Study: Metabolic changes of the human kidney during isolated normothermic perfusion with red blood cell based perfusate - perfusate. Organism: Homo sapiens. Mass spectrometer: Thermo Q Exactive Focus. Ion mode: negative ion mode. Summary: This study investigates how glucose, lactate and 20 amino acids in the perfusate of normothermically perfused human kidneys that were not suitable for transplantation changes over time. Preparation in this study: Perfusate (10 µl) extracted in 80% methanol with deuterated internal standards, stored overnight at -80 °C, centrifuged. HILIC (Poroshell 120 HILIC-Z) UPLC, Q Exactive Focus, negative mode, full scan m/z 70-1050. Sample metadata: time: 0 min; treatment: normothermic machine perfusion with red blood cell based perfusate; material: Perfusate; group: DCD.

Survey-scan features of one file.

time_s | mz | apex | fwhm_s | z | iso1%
45 | 237.871 | 3.9e4 | 50 | - | -
46 | 125.900 | 3.4e4 | 4 | - | -
47 | 196.903 | 1.2e5 | 65 | - | -
49 | 192.911 | 1.4e5 | 63 | - | -
50 | 96.986 | 7.8e4 | 49 | - | -
51 | 100.985 | 5.1e4 | 65 | - | -
53 | 287.081 | 7.0e4 | 49 | - | -
54 | 157.976 | 3.3e4 | 46 | - | -
54 | 344.037 | 3.3e4 | 59 | - | -
55 | 83.033 | 8.9e4 | 73 | - | -
55 | 125.900 | 3.5e4 | 12 | - | -
57 | 276.931 | 5.3e4 | 59 | - | -
57 | 156.005 | 8.4e4 | 75 | - | -
58 | 125.900 | 3.1e4 | 6 | - | -
60 | 134.973 | 8.2e4 | 64 | - | -
60 | 217.878 | 3.3e4 | 39 | - | -
60 | 194.939 | 3.0e4 | 58 | - | -
61 | 433.140 | 3.5e4 | 4 | - | -
62 | 371.055 | 3.5e4 | 47 | - | -
62 | 489.277 | 3.2e4 | 3 | - | -
62 | 151.026 | 7.1e4 | 58 | - | -
63 | 200.020 | 3.2e4 | 4 | - | -
64 | 125.900 | 3.2e4 | 6 | - | -
65 | 101.981 | 4.8e4 | 65 | - | -
65 | 321.210 | 4.5e4 | 4 | - | -
65 | 174.004 | 3.6e4 | 4 | - | -
65 | 337.205 | 9.1e4 | 4 | 1 | 19
65 | 204.981 | 4.9e4 | 4 | - | -
66 | 134.865 | 2.2e5 | 33 | - | -
66 | 111.020 | 9.9e4 | 96 | - | -
66 | 279.163 | 8.7e4 | 4 | - | -
66 | 381.231 | 6.4e4 | 3 | - | -
67 | 210.088 | 1.5e5 | 71 | - | -
67 | 353.199 | 2.5e5 | 3 | 1 | 17
67 | 188.986 | 1.6e5 | 4 | - | -
67 | 206.929 | 1.0e5 | 4 | - | -
67 | 208.926 | 7.0e4 | 3 | - | -
68 | 339.199 | 2.5e5 | 5 | 1 | 21
68 | 136.863 | 6.7e4 | 33 | - | -
68 | 397.226 | 1.1e5 | 4 | 1 | 20
68 | 156.998 | 1.3e5 | 79 | - | -
68 | 176.983 | 1.1e5 | 69 | - | -
68 | 183.004 | 3.7e4 | 5 | - | -
68 | 125.900 | 3.0e4 | 4 | - | -
69 | 156.912 | 3.1e4 | 51 | - | -
69 | 153.019 | 3.3e4 | 3 | - | -
70 | 297.152 | 1.7e5 | 4 | 1 | 15
70 | 172.991 | 5.8e4 | 3 | - | -
70 | 441.252 | 4.4e4 | 4 | - | -
70 | 182.009 | 1.1e5 | 4 | - | -
70 | 367.158 | 3.1e4 | 4 | - | -
71 | 369.174 | 4.1e4 | 4 | - | -
72 | 190.859 | 3.3e4 | 47 | - | -
72 | 148.906 | 3.2e4 | 4 | - | -
72 | 178.880 | 1.2e5 | 2 | - | -
72 | 179.918 | 9.2e4 | 4 | - | -
72 | 146.908 | 7.2e4 | 4 | - | -
72 | 283.110 | 6.6e4 | 3 | - | -
72 | 287.081 | 6.0e4 | 8 | - | -
72 | 180.878 | 4.6e4 | 2 | - | -
72 | 181.917 | 4.2e4 | 4 | - | -
73 | 130.957 | 3.6e4 | 60 | - | -
74 | 695.310 | 1.9e5 | 18 | 1 | 37
74 | 238.077 | 2.5e5 | 4 | 2 | 21
74 | 91.022 | 9.8e4 | 2 | - | -
75 | 371.120 | 6.8e4 | 8 | 1 | 26
75 | 433.084 | 4.2e4 | 8 | - | -
76 | 388.155 | 3.9e4 | 5 | - | -
76 | 125.900 | 3.3e4 | 8 | - | -
77 | 151.051 | 1.9e5 | 65 | - | -
77 | 367.212 | 1.4e5 | 4 | 1 | 22
77 | 357.067 | 6.6e4 | 6 | - | -
77 | 373.099 | 5.5e4 | 4 | - | -
77 | 98.967 | 4.4e4 | 67 | - | -
77 | 192.078 | 4.0e4 | 69 | - | -
77 | 388.097 | 3.7e4 | 5 | - | -
77 | 526.091 | 3.1e4 | 4 | - | -
77 | 91.022 | 2.5e5 | 6 | - | -
77 | 359.083 | 4.7e4 | 4 | - | -
78 | 239.024 | 5.2e4 | 2 | - | -
78 | 376.073 | 3.4e4 | 4 | - | -
78 | 211.134 | 6.9e4 | 17 | - | -
78 | 253.075 | 5.0e4 | 16 | - | -
78 | 452.072 | 5.6e4 | 4 | - | -
78 | 360.047 | 3.4e4 | 4 | - | -
78 | 194.082 | 3.3e4 | 11 | - | -
79 | 257.939 | 7.7e4 | 68 | - | -
79 | 299.080 | 2.3e5 | 3 | - | -
79 | 285.065 | 8.0e4 | 3 | - | -
79 | 418.325 | 4.8e4 | 12 | - | -
79 | 300.080 | 3.1e4 | 9 | - | -
80 | 152.986 | 6.7e4 | 3 | - | -
80 | 141.011 | 1.7e5 | 11 | - | -
81 | 185.996 | 3.7e4 | 9 | - | -
82 | 239.128 | 2.5e5 | 3 | 1 | 15
82 | 153.103 | 1.4e5 | 9 | - | -
82 | 213.124 | 8.1e4 | 9 | - | -
82 | 195.139 | 3.6e4 | 3 | - | -
83 | 225.069 | 1.7e5 | 4 | - | -
83 | 213.964 | 3.0e4 | 13 | - | -
83 | 445.200 | 2.9e4 | 3 | - | -
84 | 189.861 | 3.3e4 | 16 | - | -
84 | 331.263 | 5.1e4 | 6 | - | -
85 | 226.061 | 1.9e5 | 7 | 1 | 18
85 | 417.322 | 1.8e5 | 12 | - | -
85 | 242.176 | 1.3e5 | 16 | - | -
85 | 211.046 | 1.1e5 | 7 | - | -
85 | 119.947 | 7.2e4 | 53 | - | -
85 | 299.201 | 5.5e4 | 4 | - | -
85 | 329.248 | 9.2e4 | 6 | - | -
85 | 206.163 | 5.1e4 | 15 | - | -
86 | 198.954 | 4.4e4 | 55 | - | -
86 | 146.025 | 8.3e4 | 72 | - | -
86 | 305.248 | 2.2e5 | 6 | 1 | 23
86 | 233.046 | 3.9e4 | 5 | - | -
87 | 150.002 | 4.9e4 | 8 | - | -
87 | 330.918 | 4.2e4 | 49 | - | -
87 | 143.008 | 5.9e4 | 13 | - | -
87 | 172.991 | 4.8e4 | 10 | - | -
87 | 302.220 | 3.3e4 | 2 | - | -
88 | 309.173 | 2.6e5 | 10 | - | -
88 | 145.077 | 1.2e5 | 72 | - | -
88 | 207.139 | 1.1e5 | 13 | - | -
88 | 411.384 | 8.6e4 | 6 | - | -
88 | 152.986 | 7.8e4 | 8 | - | -
88 | 246.075 | 7.8e4 | 2 | - | -
88 | 397.367 | 6.8e4 | 5 | - | -
88 | 144.045 | 6.7e4 | 10 | - | -
88 | 367.358 | 5.6e4 | 5 | - | -
88 | 126.905 | 5.5e4 | 95 | - | -
88 | 208.926 | 4.6e4 | 10 | - | -
88 | 92.026 | 3.3e4 | 7 | - | -
88 | 311.295 | 1.9e5 | 5 | 1 | 26
88 | 377.236 | 1.8e5 | 4 | - | -
88 | 375.220 | 1.4e5 | 3 | 1 | 28
88 | 309.279 | 1.4e5 | 6 | - | -
88 | 188.986 | 1.3e5 | 16 | - | -
88 | 286.202 | 1.2e5 | 5 | - | -
88 | 345.281 | 1.0e5 | 4 | - | -
88 | 307.264 | 9.1e4 | 5 | - | -
88 | 365.267 | 7.9e4 | 5 | - | -
88 | 341.249 | 5.8e4 | 2 | - | -
88 | 250.144 | 5.7e4 | 30 | - | -
88 | 295.264 | 5.7e4 | 5 | - | -
88 | 383.189 | 4.9e4 | 2 | - | -
88 | 232.059 | 4.9e4 | 5 | - | -
88 | 378.052 | 4.6e4 | 4 | - | -
88 | 433.066 | 3.9e4 | 6 | - | -
88 | 415.146 | 3.9e4 | 8 | - | -
88 | 339.326 | 3.6e4 | 4 | - | -
88 | 180.956 | 3.4e4 | 47 | - | -
88 | 409.368 | 3.3e4 | 5 | - | -
88 | 187.007 | 2.5e5 | 13 | - | -
88 | 267.232 | 2.4e5 | 4 | 1 | 23
88 | 301.217 | 1.4e5 | 5 | - | -
88 | 329.269 | 1.2e5 | 5 | - | -
88 | 181.035 | 9.7e4 | 8 | - | -
88 | 226.181 | 8.8e4 | 4 | - | -
88 | 355.157 | 7.6e4 | 1 | - | -
88 | 357.937 | 6.1e4 | 8 | - | -
88 | 343.266 | 5.6e4 | 4 | - | -
88 | 359.083 | 5.4e4 | 8 | - | -
88 | 524.111 | 5.0e4 | 3 | - | -
88 | 197.030 | 4.5e4 | 4 | - | -
88 | 200.859 | 4.1e4 | 7 | - | -
88 | 230.869 | 3.9e4 | 8 | - | -
89 | 343.284 | 2.4e5 | 3 | - | -
89 | 317.250 | 2.1e5 | 2 | - | -
89 | 445.084 | 2.1e5 | 18 | 1 | 43
89 | 233.154 | 1.4e5 | 76 | - | -
89 | 318.228 | 1.3e5 | 4 | - | -
89 | 421.280 | 1.2e5 | 2 | - | -
89 | 242.055 | 1.1e5 | 8 | - | -
89 | 431.032 | 9.6e4 | 4 | - | -
89 | 432.087 | 9.1e4 | 9 | - | -
89 | 96.986 | 8.5e4 | 17 | - | -
89 | 267.054 | 8.4e4 | 7 | - | -
89 | 319.152 | 7.5e4 | 8 | - | -
89 | 539.504 | 7.0e4 | 2 | - | -
89 | 316.056 | 6.7e4 | 7 | - | -
89 | 449.312 | 6.5e4 | 3 | - | -
89 | 325.238 | 6.4e4 | 4 | - | -
89 | 194.093 | 6.0e4 | 9 | - | -
89 | 389.093 | 5.9e4 | 8 | - | -
89 | 161.072 | 5.2e4 | 9 | - | -
89 | 320.029 | 5.1e4 | 2 | - | -
89 | 339.253 | 5.1e4 | 3 | - | -
89 | 389.076 | 2.4e5 | 5 | 1 | 26
89 | 380.032 | 2.3e5 | 3 | 1 | 23
89 | 301.238 | 2.2e5 | 3 | - | -
89 | 387.097 | 2.1e5 | 6 | - | -
89 | 359.047 | 1.9e5 | 8 | - | -
89 | 521.082 | 1.5e5 | 4 | 3 | 60
89 | 433.011 | 1.5e5 | 3 | - | -
89 | 178.880 | 1.5e5 | 6 | - | -
89 | 301.060 | 1.4e5 | 5 | - | -
89 | 337.235 | 1.3e5 | 3 | - | -
89 | 511.473 | 1.1e5 | 1 | - | -
89 | 341.269 | 1.1e5 | 3 | - | -
89 | 239.023 | 1.0e5 | 8 | - | -
89 | 454.051 | 9.2e4 | 5 | - | -
89 | 317.036 | 7.6e4 | 3 | - | -
89 | 402.053 | 7.4e4 | 2 | - | -
89 | 131.061 | 7.3e4 | 5 | - | -
89 | 239.201 | 6.9e4 | 2 | - | -
89 | 243.053 | 6.7e4 | 5 | - | -
89 | 441.394 | 6.6e4 | 1 | - | -
89 | 463.094 | 6.6e4 | 4 | - | -
89 | 522.082 | 6.5e4 | 3 | - | -
89 | 397.331 | 6.3e4 | 4 | - | -
89 | 180.878 | 6.3e4 | 9 | - | -
89 | 439.378 | 5.9e4 | 4 | - | -
89 | 272.883 | 5.5e4 | 5 | - | -
89 | 437.024 | 5.4e4 | 2 | - | -
89 | 508.030 | 5.3e4 | 1 | - | -
89 | 581.048 | 5.3e4 | 2 | - | -
89 | 257.051 | 4.8e4 | 3 | - | -
89 | 528.069 | 4.5e4 | 4 | - | -
89 | 510.611 | 2.7e5 | 2 | - | -
89 | 169.834 | 2.1e5 | 18 | - | -
89 | 349.352 | 1.8e5 | 2 | - | -
89 | 420.418 | 1.5e5 | 2 | - | -
89 | 377.003 | 1.3e5 | 3 | - | -
89 | 357.013 | 1.3e5 | 4 | - | -
89 | 449.043 | 1.0e5 | 3 | - | -
89 | 538.642 | 9.7e4 | 1 | - | -
89 | 242.037 | 9.4e4 | 6 | - | -
89 | 206.929 | 7.3e4 | 13 | - | -
89 | 541.456 | 7.1e4 | 1 | - | -
89 | 317.000 | 7.0e4 | 3 | - | -
89 | 150.009 | 6.8e4 | 9 | - | -
89 | 282.994 | 6.4e4 | 3 | - | -
89 | 150.075 | 6.0e4 | 12 | - | -
89 | 169.050 | 5.5e4 | 13 | - | -
89 | 354.296 | 5.3e4 | 1 | - | -
89 | 125.061 | 4.2e4 | 14 | - | -
89 | 433.102 | 3.9e4 | 5 | - | -
90 | 251.352 | 2.6e5 | 2 | - | -
90 | 238.342 | 2.6e5 | 2 | - | -
90 | 317.054 | 2.4e5 | 3 | - | -
90 | 508.743 | 2.3e5 | 1 | - | -
90 | 375.024 | 2.3e5 | 3 | 1 | 30
90 | 226.006 | 2.1e5 | 5 | - | -
90 | 248.080 | 2.1e5 | 2 | - | -
90 | 302.984 | 2.0e5 | 2 | - | -
90 | 313.238 | 1.5e5 | 2 | - | -
90 | 495.406 | 1.5e5 | 2 | - | -
90 | 187.097 | 1.3e5 | 3 | - | -
90 | 145.050 | 1.3e5 | 2 | - | -
90 | 493.389 | 1.2e5 | 2 | - | -
90 | 358.992 | 1.2e5 | 3 | - | -
90 | 299.369 | 1.2e5 | 2 | - | -
90 | 138.019 | 1.0e5 | 22 | - | -
90 | 243.036 | 1.0e5 | 10 | - | -
90 | 447.133 | 9.9e4 | 2 | - | -
90 | 250.342 | 9.9e4 | 2 | - | -
90 | 507.030 | 9.5e4 | 4 | - | -
90 | 312.379 | 9.2e4 | 2 | - | -
90 | 197.154 | 8.9e4 | 2 | - | -
90 | 439.343 | 8.1e4 | 2 | - | -
90 | 173.082 | 7.5e4 | 4 | - | -
90 | 577.482 | 6.7e4 | 2 | - | -
90 | 285.028 | 6.4e4 | 8 | - | -
90 | 182.009 | 6.2e4 | 20 | - | -
90 | 229.181 | 6.1e4 | 2 | - | -
90 | 215.165 | 6.1e4 | 2 | - | -
90 | 335.367 | 5.4e4 | 1 | - | -
90 | 303.002 | 5.4e4 | 2 | - | -
90 | 204.981 | 4.6e4 | 19 | - | -
90 | 156.012 | 4.6e4 | 19 | - | -
90 | 197.118 | 4.1e4 | 7 | - | -
90 | 271.228 | 2.6e5 | 3 | - | -
90 | 445.332 | 2.2e5 | 2 | 1 | 29
90 | 447.348 | 2.1e5 | 2 | - | -
90 | 537.415 | 2.1e5 | 2 | 1 | 33
90 | 201.149 | 2.0e5 | 2 | - | -
90 | 465.359 | 1.9e5 | 2 | - | -
90 | 329.232 | 1.6e5 | 4 | - | -
90 | 222.315 | 1.5e5 | 2 | - | -
90 | 183.139 | 1.4e5 | 2 | - | -
90 | 169.087 | 1.4e5 | 15 | - | -
90 | 449.363 | 1.4e5 | 2 | - | -
90 | 463.342 | 1.4e5 | 2 | - | -
90 | 573.451 | 1.4e5 | 2 | - | -
90 | 169.123 | 1.3e5 | 2 | - | -
90 | 519.405 | 1.3e5 | 1 | - | -
90 | 295.227 | 1.3e5 | 2 | - | -
90 | 425.363 | 1.3e5 | 3 | - | -
90 | 575.467 | 1.2e5 | 2 | - | -
90 | 325.201 | 9.7e4 | 2 | - | -
90 | 213.149 | 9.6e4 | 2 | - | -
90 | 185.118 | 9.5e4 | 6 | - | -
90 | 187.134 | 9.5e4 | 4 | - | -
90 | 517.390 | 9.5e4 | 2 | - | -
90 | 356.170 | 9.4e4 | 2 | - | -
90 | 591.461 | 9.3e4 | 2 | - | -
90 | 143.072 | 9.3e4 | 3 | - | -
90 | 343.212 | 9.2e4 | 2 | - | -
90 | 437.326 | 8.3e4 | 2 | - | -
90 | 473.364 | 7.9e4 | 2 | - | -
90 | 173.118 | 7.8e4 | 5 | - | -
90 | 257.175 | 7.8e4 | 2 | - | -
90 | 491.374 | 7.7e4 | 2 | - | -
90 | 399.347 | 7.5e4 | 3 | - | -
90 | 249.151 | 7.5e4 | 4 | - | -
90 | 397.479 | 7.4e4 | 3 | - | -
90 | 303.039 | 7.4e4 | 5 | - | -
90 | 489.358 | 7.1e4 | 2 | - | -
90 | 195.139 | 7.0e4 | 3 | - | -
90 | 263.318 | 6.9e4 | 1 | - | -
90 | 137.024 | 6.5e4 | 6 | - | -
90 | 421.332 | 6.1e4 | 3 | - | -
90 | 369.300 | 6.1e4 | 2 | - | -
90 | 155.107 | 5.8e4 | 3 | - | -
90 | 270.088 | 5.7e4 | 22 | - | -
90 | 423.348 | 5.7e4 | 2 | - | -
90 | 283.191 | 5.6e4 | 2 | - | -
90 | 302.005 | 5.6e4 | 3 | - | -
90 | 301.165 | 5.4e4 | 5 | - | -
90 | 435.347 | 5.4e4 | 4 | - | -
90 | 183.102 | 5.2e4 | 4 | - | -
90 | 167.044 | 4.7e4 | 12 | - | -
90 | 271.191 | 4.7e4 | 3 | - | -
90 | 217.144 | 4.6e4 | 7 | - | -
90 | 229.144 | 5.6e4 | 5 | - | -
90 | 211.097 | 5.1e4 | 13 | - | -
90 | 287.150 | 5.0e4 | 2 | - | -
90 | 243.124 | 4.4e4 | 6 | - | -
91 | 143.151 | 1.4e5 | 2 | - | -
91 | 167.057 | 7.2e4 | 16 | - | -
91 | 117.055 | 5.1e4 | 18 | - | -
91 | 370.060 | 1.3e5 | 14 | - | -
91 | 215.092 | 5.3e4 | 14 | - | -
91 | 315.041 | 3.9e4 | 4 | - | -
91 | 430.193 | 1.3e5 | 4 | - | -
91 | 205.125 | 1.1e5 | 4 | - | -
91 | 155.071 | 5.4e4 | 16 | - | -
91 | 162.982 | 5.4e4 | 25 | - | -
91 | 199.061 | 5.1e4 | 8 | - | -
91 | 433.065 | 3.6e4 | 2 | - | -
92 | 115.004 | 1.8e5 | 5 | - | -
92 | 308.060 | 9.9e4 | 14 | - | -
92 | 143.143 | 8.5e4 | 5 | - | -
92 | 159.066 | 5.6e4 | 6 | - | -
92 | 253.111 | 4.1e4 | 3 | - | -
92 | 150.002 | 3.7e4 | 6 | - | -
92 | 183.015 | 2.0e5 | 13 | - | -
92 | 309.156 | 1.6e5 | 4 | - | -
92 | 91.022 | 1.5e5 | 7 | - | -
92 | 364.055 | 7.0e4 | 15 | - | -
92 | 142.918 | 6.2e4 | 2 | - | -
92 | 125.097 | 5.9e4 | 3 | - | -
92 | 309.205 | 5.9e4 | 3 | - | -
92 | 152.035 | 5.1e4 | 20 | - | -
92 | 213.124 | 4.5e4 | 10 | - | -
92 | 392.042 | 4.0e4 | 13 | - | -
92 | 288.074 | 1.7e5 | 14 | - | -
92 | 555.153 | 1.1e5 | 8 | - | -
92 | 75.009 | 1.0e5 | 7 | - | -
92 | 348.104 | 7.4e4 | 4 | - | -
92 | 98.972 | 6.1e4 | 7 | - | -
92 | 148.906 | 6.1e4 | 11 | - | -
92 | 383.174 | 5.3e4 | 3 | - | -
92 | 118.004 | 5.1e4 | 22 | - | -
92 | 168.019 | 4.8e4 | 3 | - | -
92 | 250.144 | 4.6e4 | 30 | - | -
92 | 150.989 | 4.5e4 | 2 | - | -
92 | 305.197 | 3.3e4 | 1 | - | -
93 | 306.013 | 8.7e4 | 11 | - | -
93 | 123.988 | 7.4e4 | 17 | - | -
93 | 284.919 | 3.3e4 | 6 | - | -
93 | 327.232 | 3.2e4 | 8 | - | -
93 | 259.119 | 3.0e4 | 3 | - | -
93 | 117.019 | 5.6e4 | 9 | - | -
93 | 235.953 | 5.5e4 | 11 | - | -
93 | 304.078 | 5.1e4 | 12 | - | -
93 | 147.066 | 4.9e4 | 7 | - | -
93 | 145.098 | 3.4e4 | 4 | - | -
94 | 168.050 | 6.8e4 | 14 | - | -
94 | 180.999 | 5.5e4 | 13 | - | -
94 | 169.025 | 4.7e4 | 4 | - | -
94 | 167.983 | 3.6e4 | 5 | - | -
94 | 371.094 | 3.4e4 | 3 | - | -
94 | 133.051 | 2.5e5 | 17 | - | -
94 | 123.902 | 2.5e5 | 19 | - | -
94 | 247.989 | 1.2e5 | 13 | - | -
94 | 99.006 | 1.2e5 | 16 | - | -
94 | 101.024 | 1.2e5 | 20 | - | -
94 | 181.916 | 5.6e4 | 11 | - | -
94 | 214.047 | 5.3e4 | 4 | - | -
94 | 83.025 | 4.4e4 | 10 | - | -
94 | 214.021 | 3.4e4 | 14 | - | -
94 | 137.036 | 1.0e5 | 18 | - | -
94 | 125.900 | 9.1e4 | 19 | - | -
94 | 186.077 | 8.3e4 | 17 | - | -
95 | 142.020 | 2.3e5 | 19 | - | -
95 | 159.869 | 1.1e5 | 17 | - | -
95 | 147.946 | 6.6e4 | 13 | - | -
95 | 232.979 | 4.5e4 | 12 | - | -
95 | 123.027 | 3.9e4 | 5 | - | -
